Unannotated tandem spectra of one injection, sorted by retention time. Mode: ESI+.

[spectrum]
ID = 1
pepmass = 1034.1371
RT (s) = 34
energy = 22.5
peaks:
441.2688 -- 100
458.2942 -- 74
485.2975 -- 91
811.5069 -- 69
854.5277 -- 68
898.5594 -- 72
943.5817 -- 74
986.6117 -- 89
1004.6173 -- 83
1030.6366 -- 93

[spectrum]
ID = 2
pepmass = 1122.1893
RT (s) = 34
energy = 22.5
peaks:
441.2699 -- 95
485.2940 -- 100
529.3252 -- 74
986.6116 -- 77
987.6113 -- 70
1030.6345 -- 75
1031.6364 -- 95
1074.6628 -- 70
1118.6851 -- 84
1119.6908 -- 74

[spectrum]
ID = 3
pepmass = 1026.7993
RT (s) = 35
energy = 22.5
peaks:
441.2682 -- 100
485.2941 -- 77
529.3223 -- 50
546.3508 -- 50
573.3490 -- 50
661.4055 -- 50
722.4585 -- 54
960.6011 -- 50
986.6066 -- 67
1004.6266 -- 52

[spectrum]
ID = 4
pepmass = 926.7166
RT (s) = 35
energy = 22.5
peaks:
415.2532 -- 86
441.2722 -- 77
485.2986 -- 60
503.3104 -- 64
546.3478 -- 62
723.4474 -- 61
784.4940 -- 70
811.4992 -- 59
855.5258 -- 68
898.5689 -- 100

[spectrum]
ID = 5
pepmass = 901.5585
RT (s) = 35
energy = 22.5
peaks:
415.2538 -- 90
441.2697 -- 100
459.2815 -- 74
679.4147 -- 55
767.4670 -- 58
828.5118 -- 70
854.5280 -- 75
855.5241 -- 58
872.5425 -- 65
898.5610 -- 55

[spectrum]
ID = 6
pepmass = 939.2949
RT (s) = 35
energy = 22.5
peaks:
414.2700 -- 70
415.2561 -- 70
441.2704 -- 100
459.2814 -- 90
547.3400 -- 69
723.4459 -- 66
811.4928 -- 84
828.5178 -- 67
854.5278 -- 72
872.5402 -- 69

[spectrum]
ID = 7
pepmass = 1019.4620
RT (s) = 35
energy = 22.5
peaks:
441.2708 -- 100
485.2971 -- 72
529.3237 -- 68
810.5064 -- 54
828.5175 -- 63
899.5564 -- 57
942.5912 -- 62
943.5839 -- 56
987.6068 -- 75
1004.6225 -- 62

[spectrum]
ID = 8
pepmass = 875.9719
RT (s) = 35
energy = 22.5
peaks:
415.2559 -- 73
441.2706 -- 100
459.2842 -- 96
485.2944 -- 88
503.3104 -- 57
547.3383 -- 67
810.5065 -- 59
811.4977 -- 61
855.5281 -- 58
872.5425 -- 78

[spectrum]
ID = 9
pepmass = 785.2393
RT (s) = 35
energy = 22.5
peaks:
415.2565 -- 100
441.2721 -- 77
459.2843 -- 77
503.3112 -- 94
591.3642 -- 78
608.3928 -- 63
696.4416 -- 67
723.4473 -- 88
740.4689 -- 67
767.4785 -- 63

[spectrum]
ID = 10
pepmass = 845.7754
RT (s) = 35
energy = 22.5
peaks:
415.2531 -- 100
441.2699 -- 61
459.2804 -- 68
503.3113 -- 64
547.3367 -- 64
634.4030 -- 59
678.4294 -- 56
723.4484 -- 59
740.4630 -- 63
767.4725 -- 56

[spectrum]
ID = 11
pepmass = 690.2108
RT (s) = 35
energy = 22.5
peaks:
415.2551 -- 100
441.2704 -- 61
459.2794 -- 75
503.3076 -- 61
547.3349 -- 75
591.3632 -- 58
608.3870 -- 47
635.3866 -- 54
652.4126 -- 46
679.4175 -- 58

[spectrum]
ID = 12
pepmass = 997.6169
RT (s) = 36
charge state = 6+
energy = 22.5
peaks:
415.2569 -- 70
441.2696 -- 73
485.2973 -- 72
854.5353 -- 70
987.6115 -- 90
1048.6331 -- 100
1092.6686 -- 89
1136.7026 -- 88
1163.7164 -- 75
1180.7197 -- 74

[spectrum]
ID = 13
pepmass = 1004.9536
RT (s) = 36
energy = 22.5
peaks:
441.2721 -- 100
485.2967 -- 89
546.3495 -- 86
573.3520 -- 72
872.5489 -- 72
899.5558 -- 68
916.5671 -- 69
960.5922 -- 74
986.6091 -- 82
1004.9675 -- 100

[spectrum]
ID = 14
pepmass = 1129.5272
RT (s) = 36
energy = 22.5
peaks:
414.2710 -- 75
441.2711 -- 87
634.4037 -- 81
766.4849 -- 80
810.5140 -- 75
942.5894 -- 79
986.6171 -- 85
1074.6681 -- 80
1118.6921 -- 93
1119.6887 -- 100

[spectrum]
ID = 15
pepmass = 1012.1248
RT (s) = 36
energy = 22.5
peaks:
414.2711 -- 86
415.2562 -- 72
441.2713 -- 100
485.2982 -- 73
529.3235 -- 79
678.4303 -- 72
899.5506 -- 84
942.5886 -- 85
986.6132 -- 72
1012.1232 -- 82

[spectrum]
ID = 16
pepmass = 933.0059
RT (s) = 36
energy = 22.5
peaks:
415.2570 -- 61
441.2681 -- 100
459.2814 -- 63
502.3232 -- 65
503.3065 -- 65
590.3752 -- 63
679.4156 -- 64
810.5035 -- 70
811.5009 -- 64
828.5208 -- 64

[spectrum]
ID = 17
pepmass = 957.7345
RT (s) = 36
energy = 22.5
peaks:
441.2704 -- 83
485.2968 -- 100
529.3232 -- 93
573.3507 -- 82
590.3769 -- 90
679.4152 -- 82
854.5338 -- 94
872.5510 -- 84
899.5571 -- 87
943.5818 -- 86

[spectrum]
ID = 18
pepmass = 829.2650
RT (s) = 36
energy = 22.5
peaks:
415.2538 -- 97
441.2705 -- 99
459.2829 -- 100
503.3084 -- 88
529.3236 -- 75
547.3381 -- 93
591.3589 -- 75
679.4193 -- 96
767.4705 -- 76
784.4946 -- 83

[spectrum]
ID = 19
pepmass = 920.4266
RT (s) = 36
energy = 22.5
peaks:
415.2525 -- 89
441.2674 -- 100
459.2825 -- 67
485.2963 -- 72
547.3374 -- 70
678.4282 -- 68
767.4720 -- 66
828.5199 -- 63
899.5516 -- 65
916.5715 -- 66

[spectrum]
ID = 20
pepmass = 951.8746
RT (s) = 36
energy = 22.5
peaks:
441.2710 -- 100
547.3347 -- 81
573.3525 -- 63
634.4020 -- 65
678.4299 -- 64
767.4666 -- 68
810.5112 -- 68
872.5470 -- 63
898.5587 -- 63
899.5509 -- 80

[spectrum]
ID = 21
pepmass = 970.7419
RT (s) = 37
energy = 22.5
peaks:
415.2546 -- 74
441.2705 -- 100
459.2829 -- 69
485.2983 -- 86
590.3739 -- 87
722.4519 -- 79
872.5411 -- 86
898.5598 -- 71
942.5913 -- 79
943.5822 -- 64

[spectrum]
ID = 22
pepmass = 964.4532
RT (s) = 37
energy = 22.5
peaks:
426.9944 -- 83
441.2701 -- 100
458.3006 -- 68
459.2864 -- 75
591.3672 -- 81
679.4240 -- 70
810.5117 -- 75
854.5356 -- 66
943.5823 -- 86
960.6039 -- 72

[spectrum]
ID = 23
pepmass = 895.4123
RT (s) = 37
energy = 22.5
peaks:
415.2521 -- 100
441.2710 -- 65
459.2839 -- 59
485.2981 -- 60
723.4466 -- 52
767.4716 -- 63
810.5031 -- 60
828.5142 -- 55
854.5345 -- 71
872.5453 -- 63

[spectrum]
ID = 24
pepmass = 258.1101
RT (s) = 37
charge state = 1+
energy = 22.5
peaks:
86.0962 -- 2
104.1067 -- 100
124.9995 -- 3
184.0730 -- 4
258.1094 -- 53

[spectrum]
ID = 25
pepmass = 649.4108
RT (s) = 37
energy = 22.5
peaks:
415.2561 -- 84
441.2718 -- 46
459.2780 -- 100
503.3047 -- 81
520.3381 -- 18
547.3328 -- 83
564.3574 -- 21
591.3673 -- 65
608.3907 -- 28
635.3898 -- 57

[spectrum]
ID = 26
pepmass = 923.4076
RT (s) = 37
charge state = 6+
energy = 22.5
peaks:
397.2443 -- 100
441.2699 -- 38
986.6134 -- 35
1048.6573 -- 30
1075.6550 -- 53
1101.6554 -- 39
1163.6913 -- 41
1777.2712 -- 39
2672.4380 -- 38
4653.2705 -- 39

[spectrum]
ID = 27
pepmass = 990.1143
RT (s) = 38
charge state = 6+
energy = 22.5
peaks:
441.2710 -- 94
485.2968 -- 71
503.3098 -- 79
854.5260 -- 76
987.6021 -- 86
1030.6384 -- 68
1180.7177 -- 83
1224.7542 -- 71
1356.8336 -- 100
1400.8464 -- 83

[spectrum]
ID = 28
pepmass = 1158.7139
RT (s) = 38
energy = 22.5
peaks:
441.2701 -- 100
485.2966 -- 46
573.3524 -- 35
722.4552 -- 37
942.5790 -- 37
960.6100 -- 38
1030.6189 -- 34
1074.6406 -- 42
1075.6506 -- 37
1118.6915 -- 42

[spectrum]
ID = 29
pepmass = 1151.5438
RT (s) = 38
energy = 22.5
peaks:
414.2708 -- 71
529.3169 -- 70
590.3770 -- 64
653.5661 -- 62
696.4343 -- 75
810.5112 -- 68
920.5579 -- 67
942.5786 -- 90
1092.6707 -- 73
1148.7074 -- 100

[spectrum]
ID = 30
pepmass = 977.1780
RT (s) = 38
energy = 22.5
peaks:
414.2779 -- 33
441.2718 -- 100
458.3029 -- 41
485.2999 -- 39
546.3549 -- 30
560.4407 -- 27
590.3849 -- 31
740.4694 -- 36
784.4922 -- 36
960.5899 -- 42

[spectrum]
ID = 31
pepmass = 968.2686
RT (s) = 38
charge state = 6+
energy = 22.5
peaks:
732.3069 -- 80
1073.8552 -- 95
1097.6412 -- 100
2564.0793 -- 93

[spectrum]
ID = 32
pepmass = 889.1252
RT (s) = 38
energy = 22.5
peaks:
415.2538 -- 80
419.7805 -- 62
569.3250 -- 79
624.3472 -- 79
816.4399 -- 100
854.5258 -- 82

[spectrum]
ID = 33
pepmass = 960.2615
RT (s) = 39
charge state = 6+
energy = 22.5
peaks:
423.9703 -- 62
483.1140 -- 59
545.0392 -- 56
1087.6644 -- 92
1299.0975 -- 81
2026.1223 -- 100
2276.5288 -- 97
3640.3926 -- 95

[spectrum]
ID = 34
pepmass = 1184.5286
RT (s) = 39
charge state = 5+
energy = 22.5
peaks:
789.9396 -- 62
1181.3259 -- 100
1917.8923 -- 71
2504.0649 -- 78
3088.1238 -- 91
3695.1980 -- 80
4942.1426 -- 92

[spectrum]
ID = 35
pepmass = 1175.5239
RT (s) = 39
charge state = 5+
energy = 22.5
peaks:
543.5310 -- 60
609.3455 -- 58
615.3367 -- 55
696.8748 -- 60
832.8667 -- 73
990.7803 -- 75
1345.4232 -- 75
3983.1785 -- 100

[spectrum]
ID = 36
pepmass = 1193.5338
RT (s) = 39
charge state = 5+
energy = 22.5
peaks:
668.9695 -- 77
802.2823 -- 78
1059.0021 -- 86
1274.1815 -- 100

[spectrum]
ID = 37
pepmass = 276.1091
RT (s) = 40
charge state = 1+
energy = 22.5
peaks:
59.0703 -- 1
60.0176 -- 1
80.9479 -- 5
82.9449 -- 2
97.0500 -- 1
150.0139 -- 17
160.0345 -- 24
214.9492 -- 1
216.0104 -- 1
276.1092 -- 100

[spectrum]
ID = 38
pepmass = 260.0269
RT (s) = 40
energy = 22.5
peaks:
82.9449 -- 12
104.1070 -- 31
105.1102 -- 6
106.1115 -- 6
134.0188 -- 6
167.9796 -- 52
185.9902 -- 9
198.9742 -- 93
242.0163 -- 6
260.0269 -- 100

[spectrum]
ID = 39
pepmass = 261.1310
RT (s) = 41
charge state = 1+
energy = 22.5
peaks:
80.9478 -- 2
82.9449 -- 7
105.1106 -- 1
135.0023 -- 2
164.9299 -- 3
198.9736 -- 1
199.9775 -- 1
261.1306 -- 100

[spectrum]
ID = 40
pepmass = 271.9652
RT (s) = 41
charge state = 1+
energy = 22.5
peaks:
214.0062 -- 100
271.9646 -- 29

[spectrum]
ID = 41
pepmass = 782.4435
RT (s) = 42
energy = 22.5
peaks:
80.9479 -- 26
89.0597 -- 59
112.8954 -- 23
256.8211 -- 65
258.8174 -- 27
372.7357 -- 43
374.0359 -- 50
430.6962 -- 62
432.6937 -- 100
548.6130 -- 43

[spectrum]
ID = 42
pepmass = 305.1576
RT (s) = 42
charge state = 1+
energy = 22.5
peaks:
100.9171 -- 2
112.0867 -- 3
112.8957 -- 2
142.9482 -- 1
244.8699 -- 1
246.0172 -- 1
246.8668 -- 1
261.1339 -- 1
264.0817 -- 7
305.1568 -- 100

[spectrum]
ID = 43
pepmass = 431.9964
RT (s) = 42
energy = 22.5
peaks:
80.9479 -- 3
104.1070 -- 10
112.8959 -- 3
160.0345 -- 6
227.9546 -- 3
236.9924 -- 6
258.1100 -- 5
280.0915 -- 10
296.0657 -- 28
374.0365 -- 100

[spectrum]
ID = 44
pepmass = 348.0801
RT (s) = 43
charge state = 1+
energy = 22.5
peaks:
104.1069 -- 15
198.9740 -- 5
221.0183 -- 21
280.0917 -- 100

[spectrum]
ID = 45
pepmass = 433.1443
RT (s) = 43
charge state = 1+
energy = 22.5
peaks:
104.1069 -- 20
112.8956 -- 15
176.0406 -- 8
191.0401 -- 4
198.9742 -- 7
221.0184 -- 16
280.0917 -- 100
374.0347 -- 4
375.0393 -- 11
433.1427 -- 13

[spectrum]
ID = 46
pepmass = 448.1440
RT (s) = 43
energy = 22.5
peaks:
96.9219 -- 9
104.1069 -- 14
176.0089 -- 8
176.0408 -- 16
176.0650 -- 9
221.0183 -- 16
271.9647 -- 24
280.0917 -- 100
374.0365 -- 38
390.0104 -- 41

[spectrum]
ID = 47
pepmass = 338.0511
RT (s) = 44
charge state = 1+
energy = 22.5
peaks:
96.9218 -- 4
104.1069 -- 15
134.0186 -- 25
164.9301 -- 3
221.0182 -- 16
280.0575 -- 8
280.0916 -- 100

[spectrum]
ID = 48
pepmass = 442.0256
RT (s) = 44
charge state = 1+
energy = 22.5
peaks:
112.8956 -- 3
374.0367 -- 100
396.0182 -- 2

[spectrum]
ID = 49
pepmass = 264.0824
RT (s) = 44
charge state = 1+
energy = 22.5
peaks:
96.9221 -- 3
112.8957 -- 10
134.0187 -- 13
164.9301 -- 26
196.8773 -- 4
216.0604 -- 4
220.9994 -- 3
222.8895 -- 4
246.0710 -- 15
264.0815 -- 100

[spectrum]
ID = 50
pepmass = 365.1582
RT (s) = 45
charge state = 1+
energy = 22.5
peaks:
112.8955 -- 14
158.9643 -- 2
180.9037 -- 5
229.9799 -- 6
260.8437 -- 18
281.0961 -- 8
297.0683 -- 17
297.9685 -- 6
318.8030 -- 2
365.1568 -- 100

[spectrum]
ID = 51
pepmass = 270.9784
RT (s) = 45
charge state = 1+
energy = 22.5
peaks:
135.0028 -- 100
164.9302 -- 2
202.8858 -- 9
220.8963 -- 4

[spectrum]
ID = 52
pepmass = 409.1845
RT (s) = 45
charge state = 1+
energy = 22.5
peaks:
96.9221 -- 1
112.8957 -- 4
114.8937 -- 1
164.9300 -- 1
200.0414 -- 1
409.1829 -- 100

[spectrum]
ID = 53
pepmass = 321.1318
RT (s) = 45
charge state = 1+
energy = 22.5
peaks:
116.8906 -- 3
135.0027 -- 2
158.9224 -- 2
164.9298 -- 15
184.9793 -- 2
200.9743 -- 2
261.9926 -- 2
266.8784 -- 2
284.8879 -- 5
321.1308 -- 100

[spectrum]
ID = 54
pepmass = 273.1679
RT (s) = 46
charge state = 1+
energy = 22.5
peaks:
164.9299 -- 1
273.1669 -- 100

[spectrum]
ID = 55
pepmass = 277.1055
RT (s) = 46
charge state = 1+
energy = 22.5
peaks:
99.0440 -- 1
122.9243 -- 11
124.9225 -- 21
148.0604 -- 1
150.9766 -- 4
164.9300 -- 1
180.9032 -- 1
205.9854 -- 4
218.8603 -- 1
277.1046 -- 100

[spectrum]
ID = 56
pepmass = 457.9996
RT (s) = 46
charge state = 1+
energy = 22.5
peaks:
59.0354 -- 3
90.0759 -- 2
112.8966 -- 3
374.0370 -- 55
390.0108 -- 100

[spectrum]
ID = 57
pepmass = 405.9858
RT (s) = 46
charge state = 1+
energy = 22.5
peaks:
73.9338 -- 4
134.0186 -- 8
212.1182 -- 28
255.1656 -- 5
280.0919 -- 20
337.2272 -- 6
405.9839 -- 100

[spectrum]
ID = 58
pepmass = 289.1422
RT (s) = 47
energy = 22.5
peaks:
55.9454 -- 1
106.8448 -- 1
248.0922 -- 1
265.2643 -- 1
289.1385 -- 100

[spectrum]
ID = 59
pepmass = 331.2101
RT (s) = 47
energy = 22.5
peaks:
98.9845 -- 9
99.0438 -- 1
113.9634 -- 1
116.8455 -- 1
174.9922 -- 2
176.9895 -- 2
196.8780 -- 2
313.0645 -- 2
331.2087 -- 100

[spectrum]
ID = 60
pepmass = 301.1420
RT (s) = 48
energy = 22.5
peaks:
96.9218 -- 10
164.9301 -- 21
180.9035 -- 68
186.9116 -- 19
196.8781 -- 11
232.9219 -- 4
254.8994 -- 17
271.7784 -- 3
282.8512 -- 12
301.1380 -- 100

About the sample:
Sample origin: Homo sapiens
Mass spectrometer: Thermo Q Exactive Orbitrap
This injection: material: HepG2 cells; method: Reversed phase; Acquity CSH C18 (100 x 2.1mm, 1.7um); strain: HepG2; time: 24 h; treatment: desaturase inhibitor; variable: SDC_i
Data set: Monophasic lipidomics extraction in cancer cell line
